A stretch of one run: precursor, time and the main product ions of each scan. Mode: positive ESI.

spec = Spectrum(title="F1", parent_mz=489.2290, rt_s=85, ions=[(59.0623, 22), (105.0704, 2), (119.0832, 1), (120.0871, 1), (133.0693, 1), (135.0807, 1), (209.1215, 1), (243.1786, 1), (249.1092, 1), (249.1195, 1), (301.2181, 1), (303.2364, 1), (369.1575, 1), (392.3420, 3), (416.2147, 4), (418.3672, 1), (418.3974, 1), (429.2687, 1), (430.2643, 1), (431.1738, 3), (454.3984, 1), (471.3372, 1), (472.2735, 7), (489.2294, 100)])

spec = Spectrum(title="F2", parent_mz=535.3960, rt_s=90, ions=[(162.9559, 14), (314.2747, 3), (339.2508, 17), (475.1635, 4), (475.2226, 16), (476.2258, 83), (517.3904, 6), (518.3940, 5), (535.3964, 100)])

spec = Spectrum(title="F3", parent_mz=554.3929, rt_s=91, ions=[(184.0729, 37), (478.3282, 4), (496.3404, 100), (554.3909, 20)])

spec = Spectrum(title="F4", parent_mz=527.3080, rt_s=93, ions=[(59.0623, 11), (104.1047, 6), (184.0708, 4), (219.1687, 2), (312.1081, 1), (313.2757, 2), (337.2644, 1), (455.1768, 3), (467.1507, 2), (468.2949, 1), (478.3248, 2), (478.3512, 1), (486.2934, 1), (492.3917, 3), (494.3149, 1), (497.7690, 2), (497.7883, 3), (502.2607, 2), (502.3203, 3), (507.3312, 3), (509.3138, 1), (509.3551, 1), (509.3965, 3), (510.3326, 3), (519.3035, 2), (519.3386, 4), (520.3379, 1), (527.3116, 100)])

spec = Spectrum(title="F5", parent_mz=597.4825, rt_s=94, ions=[(59.0625, 4), (104.1057, 3), (184.0740, 15), (478.3291, 5), (496.3425, 100), (497.3321, 4), (497.3688, 4), (513.1937, 4), (518.3204, 10), (535.2957, 7), (537.2922, 3)])

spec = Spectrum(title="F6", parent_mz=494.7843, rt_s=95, ions=[(104.1084, 19), (117.0089, 4), (120.0931, 13), (183.0352, 31), (184.0689, 64), (184.0795, 26), (228.9982, 12), (229.0105, 67), (358.2755, 22), (435.1566, 16), (435.1932, 48), (441.3600, 24), (476.3121, 50), (476.3843, 17), (476.4075, 25), (477.2102, 100), (477.2349, 12), (477.3721, 25), (478.2095, 67)])

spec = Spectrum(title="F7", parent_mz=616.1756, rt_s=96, ions=[(146.9919, 1), (262.0791, 2), (459.2393, 1), (459.2655, 3), (473.7310, 1), (475.2298, 1), (498.1599, 1), (513.1750, 1), (513.1974, 2), (518.3283, 7), (534.2957, 11), (556.2991, 2), (557.1683, 12), (614.2253, 1), (616.1789, 100)])

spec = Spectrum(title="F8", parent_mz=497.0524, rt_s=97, ions=[(86.0975, 5), (104.1076, 20), (105.1106, 4), (124.9997, 8), (184.0734, 100), (185.0764, 23), (313.2715, 4), (314.2776, 5), (478.3290, 16), (479.3333, 38)])

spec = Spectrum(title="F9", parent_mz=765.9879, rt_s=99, ions=[(459.2505, 17), (518.3232, 100), (519.3324, 5), (765.9859, 25)])

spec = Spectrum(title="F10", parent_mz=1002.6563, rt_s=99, ions=[(496.3371, 10), (518.3199, 6), (991.6755, 44), (992.6859, 3), (1002.6582, 100)])

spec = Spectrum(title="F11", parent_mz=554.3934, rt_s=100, ions=[(184.0731, 12), (478.3290, 8), (496.3403, 100), (554.3938, 14)])

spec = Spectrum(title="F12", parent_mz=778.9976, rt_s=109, ions=[(104.1072, 6), (184.0779, 4), (219.1736, 4), (459.2502, 42), (485.2645, 24), (485.2896, 4), (501.2035, 9), (518.3212, 99), (519.3696, 4), (523.3480, 5), (528.3436, 4), (544.3361, 100), (544.3593, 12), (545.3339, 17)])

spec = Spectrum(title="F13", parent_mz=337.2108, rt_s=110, ions=[(59.0630, 100), (89.0610, 16), (90.0645, 4), (133.0860, 3), (151.0970, 40), (152.0994, 19), (216.9477, 4), (279.0871, 8), (279.1065, 5), (319.1973, 41), (320.2797, 20), (337.2145, 64)])

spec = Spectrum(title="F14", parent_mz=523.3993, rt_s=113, ions=[(86.0969, 4), (104.1075, 25), (105.1107, 7), (124.9993, 6), (184.0727, 100), (185.0759, 32), (340.2934, 7), (446.2769, 3), (505.3494, 69), (521.6953, 6)])

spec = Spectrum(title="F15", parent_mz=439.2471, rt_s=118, ions=[(135.0808, 3), (267.2895, 4), (319.1937, 100), (320.1977, 4), (379.2173, 21), (439.2497, 40)])

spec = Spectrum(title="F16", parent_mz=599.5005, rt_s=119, ions=[(59.0622, 22), (163.1103, 3), (179.1060, 7), (184.0729, 7), (219.1748, 24), (279.1643, 3), (319.1967, 100), (321.2188, 4), (364.1877, 5), (470.2282, 23), (482.3498, 7), (510.3487, 9), (510.3745, 9), (512.3558, 18), (512.3878, 9), (526.2957, 15), (531.2610, 4), (539.3433, 7), (545.4900, 7), (581.4493, 5), (582.4477, 4)])

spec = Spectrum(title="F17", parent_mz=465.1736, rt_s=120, ions=[(113.0005, 8), (147.0172, 6), (195.0413, 11), (197.0651, 4), (207.0272, 5), (213.0513, 26), (223.1644, 7), (224.0649, 7), (224.1707, 7), (225.0629, 10), (259.0130, 31), (281.0476, 5), (283.0496, 10), (299.0707, 4), (301.1355, 9), (331.1485, 4), (411.3230, 4), (412.3358, 5), (429.3266, 7), (430.3380, 5), (447.1178, 6), (447.1658, 8), (447.3525, 4), (448.2349, 5), (448.2549, 5), (448.3407, 7), (448.3679, 4), (465.1801, 100)])

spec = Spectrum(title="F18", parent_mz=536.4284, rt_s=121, ions=[(104.1080, 6), (165.0289, 8), (183.0365, 7), (184.0729, 32), (229.0004, 22), (281.0492, 19), (405.3585, 10), (415.1892, 8), (419.3162, 6), (433.2214, 8), (435.1651, 100), (439.1641, 11), (465.3667, 6), (465.3901, 11), (476.2385, 14), (476.2672, 11), (477.2248, 19), (477.2826, 7), (478.1711, 10), (478.1940, 11), (483.3820, 26), (491.2133, 6), (491.2375, 20), (501.3967, 72), (518.4022, 7), (519.2472, 12), (519.3965, 57), (519.4302, 11)])

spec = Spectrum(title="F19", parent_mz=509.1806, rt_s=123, ions=[(104.1076, 5), (131.0833, 1), (159.0731, 1), (159.0854, 2), (165.0091, 2), (184.0702, 2), (184.0822, 5), (223.0517, 19), (241.0618, 3), (323.0504, 3), (327.1909, 2), (379.1013, 3), (389.2068, 1), (397.0588, 8), (435.1583, 4), (436.1540, 2), (436.1936, 5), (453.1217, 29), (453.1445, 11), (492.2298, 9), (505.3372, 3), (509.1877, 100)])

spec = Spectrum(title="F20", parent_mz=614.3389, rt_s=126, ions=[(104.1062, 5), (133.0850, 6), (415.2553, 17), (451.2202, 22), (473.2635, 36), (511.2295, 4), (532.3383, 99), (554.2621, 12), (554.3217, 17), (555.1607, 4), (561.4850, 5), (579.4927, 7), (597.4473, 4), (597.4700, 9), (597.5039, 3), (614.3383, 100)])

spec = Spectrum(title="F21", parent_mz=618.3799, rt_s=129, ions=[(88.1125, 36), (531.2772, 3), (618.3786, 100)])

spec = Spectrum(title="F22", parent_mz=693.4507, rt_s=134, ions=[(377.1986, 3), (437.2120, 1), (573.3463, 2), (573.4177, 37), (591.4318, 1), (633.4346, 26), (693.4520, 100)])

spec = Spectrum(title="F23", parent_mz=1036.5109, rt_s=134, ions=[(397.2004, 3), (411.1811, 5), (504.3476, 5), (506.3577, 16), (531.2751, 100), (546.3358, 3), (546.3544, 5), (548.2982, 51), (1036.5189, 72)])

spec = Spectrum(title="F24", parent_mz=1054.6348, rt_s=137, ions=[(184.0718, 8), (524.3688, 100), (546.3489, 5), (1054.6221, 16)])

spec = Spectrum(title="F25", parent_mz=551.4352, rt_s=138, ions=[(59.0631, 4), (119.0838, 10), (120.0867, 3), (133.0634, 3), (134.0670, 2), (135.0784, 2), (184.0754, 5), (237.1535, 4), (237.1698, 3), (238.1680, 2), (295.1949, 58), (297.1302, 3), (309.1195, 3), (310.1339, 3), (310.1481, 2), (313.1996, 3), (399.2115, 5), (400.1968, 3), (413.1908, 3), (414.1931, 3), (491.1395, 5), (491.2297, 3), (515.4451, 7), (533.3378, 2), (533.4439, 11), (533.4627, 7), (534.2913, 51), (551.4333, 100)])

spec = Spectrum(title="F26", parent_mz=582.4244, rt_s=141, ions=[(184.0726, 15), (506.3620, 5), (524.3719, 100), (582.4227, 20)])

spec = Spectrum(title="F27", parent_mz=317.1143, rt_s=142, ions=[(98.9824, 2), (119.0838, 2), (130.9477, 1), (133.0729, 1), (161.1400, 1), (187.0707, 3), (256.9635, 15), (282.1735, 3), (282.2115, 3), (282.2468, 4), (300.2563, 6), (317.1163, 100)])

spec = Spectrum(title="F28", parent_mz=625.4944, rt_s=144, ions=[(184.0740, 7), (506.3616, 4), (524.3727, 100), (525.3671, 4), (562.3116, 4), (563.3251, 6), (625.4993, 94)])

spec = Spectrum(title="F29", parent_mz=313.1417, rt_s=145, ions=[(91.0552, 89), (121.0254, 3), (149.0215, 100), (184.0753, 4), (205.0865, 39), (205.0984, 7), (220.1321, 10), (235.1515, 6), (235.2370, 3), (239.0722, 6), (281.2344, 5), (295.1949, 9), (296.2039, 12), (313.1433, 59)])

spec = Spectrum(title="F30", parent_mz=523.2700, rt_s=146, ions=[(59.0628, 13), (89.0618, 1), (95.0870, 2), (104.1048, 5), (105.1090, 4), (181.0299, 2), (184.0739, 25), (185.0766, 4), (235.1494, 1), (251.2121, 1), (279.2320, 2), (281.0581, 2), (327.2043, 2), (340.2997, 1), (403.2186, 32), (447.2857, 1), (463.2278, 7), (469.4179, 1), (487.4045, 5), (487.4299, 2), (505.3454, 8), (505.3699, 2), (505.3985, 3), (505.4268, 11), (506.3429, 8), (506.3737, 5), (506.4000, 2), (523.2740, 100)])

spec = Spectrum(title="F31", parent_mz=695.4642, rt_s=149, ions=[(104.1060, 6), (262.0840, 3), (554.3349, 100), (554.8354, 5), (562.3191, 4), (580.5391, 19), (605.1964, 5), (661.2157, 3), (664.2728, 5), (695.4625, 39)])

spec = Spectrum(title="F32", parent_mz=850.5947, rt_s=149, ions=[(465.2334, 10), (487.2810, 9), (546.3522, 49), (568.3351, 5), (850.5895, 100)])

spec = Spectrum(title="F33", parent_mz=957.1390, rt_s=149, ions=[(104.1056, 4), (487.2785, 4), (546.3552, 36), (547.3532, 3), (786.4868, 2), (816.0188, 13), (816.5151, 2), (901.4803, 2), (957.1422, 100)])

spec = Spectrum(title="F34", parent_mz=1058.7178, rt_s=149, ions=[(524.3718, 8), (546.3508, 5), (1047.7317, 42), (1048.7375, 2), (1058.7189, 100)])

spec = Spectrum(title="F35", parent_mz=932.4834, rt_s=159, ions=[(581.2422, 9), (637.3059, 100), (654.3323, 53), (932.4859, 15)])

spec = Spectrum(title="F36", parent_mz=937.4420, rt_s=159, ions=[(301.1403, 40), (659.2877, 97), (937.4393, 100)])

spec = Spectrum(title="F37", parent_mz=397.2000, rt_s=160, ions=[(109.1023, 2), (111.0436, 2), (119.0281, 1), (119.0847, 42), (133.0652, 6), (135.0852, 2), (137.0513, 2), (207.1064, 1), (263.1272, 21), (295.2266, 3), (315.2153, 2), (315.2491, 3), (337.3010, 2), (379.1303, 3), (397.2044, 100)])

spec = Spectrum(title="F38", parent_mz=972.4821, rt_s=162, ions=[(581.2413, 13), (637.3037, 100), (638.3102, 6), (654.3318, 42), (972.4799, 33)])

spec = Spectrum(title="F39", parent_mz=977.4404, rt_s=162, ions=[(659.2859, 87), (660.2978, 5), (977.4370, 100)])

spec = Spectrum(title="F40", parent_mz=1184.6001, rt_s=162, ions=[(397.2018, 6), (531.2751, 100), (548.3010, 11), (637.3042, 11), (654.3356, 5), (1184.6007, 61)])

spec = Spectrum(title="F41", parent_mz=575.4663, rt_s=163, ions=[(149.0233, 4), (205.0869, 3), (206.0891, 2), (265.2145, 2), (279.1601, 4), (279.2298, 3), (280.1621, 6), (291.2331, 3), (389.3453, 5), (403.3568, 13), (461.3586, 8), (475.3831, 3), (511.4548, 2), (515.3357, 2), (521.4259, 4), (539.4416, 8), (557.4600, 53), (575.4677, 100)])

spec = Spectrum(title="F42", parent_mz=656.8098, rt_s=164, ions=[(525.1782, 4), (526.1849, 3), (527.1859, 7), (581.2440, 15), (582.2482, 8), (583.2476, 35), (637.3044, 47), (638.3118, 3), (639.3115, 100), (640.3149, 7), (654.3331, 6), (656.8087, 14)])

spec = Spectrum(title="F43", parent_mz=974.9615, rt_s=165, ions=[(581.2409, 8), (637.3039, 90), (638.3026, 7), (654.3350, 16), (655.3359, 4), (659.2865, 67), (660.3013, 4), (966.4614, 3), (974.9588, 100)])

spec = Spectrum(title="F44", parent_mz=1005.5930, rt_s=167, ions=[(369.2974, 100), (945.4407, 4), (945.5031, 12), (945.5591, 3), (1005.6006, 62)])

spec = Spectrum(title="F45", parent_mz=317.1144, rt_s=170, ions=[(57.0760, 5), (59.0656, 5), (71.0882, 4), (88.1146, 3), (95.0835, 1), (109.1070, 6), (111.1165, 3), (133.0998, 4), (151.1112, 4), (169.1225, 8), (179.1396, 2), (193.1550, 1), (221.2224, 2), (245.2238, 10), (256.9612, 5), (256.9760, 8), (263.2358, 15), (263.2479, 2), (281.2490, 31), (282.2450, 5), (299.2481, 1), (299.2651, 4), (300.2503, 5), (300.2684, 2), (300.3014, 4), (317.1143, 100)])

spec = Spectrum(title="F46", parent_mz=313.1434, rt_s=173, ions=[(91.0556, 59), (121.0305, 5), (149.0234, 100), (165.1227, 4), (170.0337, 3), (205.0854, 38), (239.0730, 4), (239.1305, 4), (295.2082, 3), (296.1960, 5), (313.1424, 54)])

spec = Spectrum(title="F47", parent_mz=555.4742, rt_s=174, ions=[(73.0483, 3), (207.0320, 6), (208.0318, 4), (223.0621, 17), (224.0642, 13), (266.9977, 12), (267.9975, 14), (281.0502, 12), (282.0496, 14), (297.0821, 4), (298.0870, 4), (342.0194, 4), (355.0698, 26), (356.0718, 60), (371.1012, 33), (372.1035, 100), (520.1353, 3), (538.1498, 12), (555.4690, 21)])

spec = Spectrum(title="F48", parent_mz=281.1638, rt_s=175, ions=[(121.0268, 3), (122.0323, 4), (149.0224, 53), (150.0252, 100), (151.0271, 95), (205.0833, 3), (206.0864, 6), (207.0904, 16), (245.2290, 5), (281.1625, 24)])

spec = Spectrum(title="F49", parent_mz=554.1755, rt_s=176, ions=[(207.0312, 7), (223.0633, 24), (266.9995, 16), (281.0519, 21), (297.0834, 6), (341.0195, 3), (355.0717, 65), (371.1021, 100), (519.1420, 6), (537.1505, 10), (554.1776, 31)])

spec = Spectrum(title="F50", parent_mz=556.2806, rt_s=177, ions=[(159.0804, 16), (175.0138, 4), (207.0340, 4), (223.0641, 11), (224.0667, 4), (225.0601, 9), (231.0763, 4), (267.0015, 6), (267.9991, 4), (268.9965, 7), (281.0548, 6), (282.0504, 4), (283.0479, 9), (355.0722, 13), (356.0733, 8), (357.0678, 38), (371.1028, 22), (372.1035, 17), (373.1013, 69), (483.1935, 9), (521.1321, 5), (539.1500, 11), (539.2591, 100), (556.2780, 15)])

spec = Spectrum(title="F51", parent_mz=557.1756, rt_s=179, ions=[(159.0791, 9), (160.0842, 6), (175.0130, 4), (223.0661, 6), (224.0632, 11), (225.0618, 13), (267.0030, 5), (267.9989, 7), (268.9957, 10), (269.9897, 5), (282.0526, 8), (283.0508, 10), (284.0500, 7), (356.0726, 22), (357.0706, 25), (358.0693, 39), (371.1020, 11), (372.1010, 33), (373.1009, 44), (374.1003, 66), (448.1225, 5), (484.2015, 9), (522.1215, 4), (539.2498, 6), (540.1337, 4), (540.1558, 9), (540.2617, 100), (557.1722, 45)])

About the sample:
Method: positive mode QTOF
Run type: pooled QC
Dataset: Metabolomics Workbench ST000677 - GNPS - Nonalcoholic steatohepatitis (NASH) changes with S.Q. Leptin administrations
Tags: Metabolomics Workbench, ST000677, MS analysis
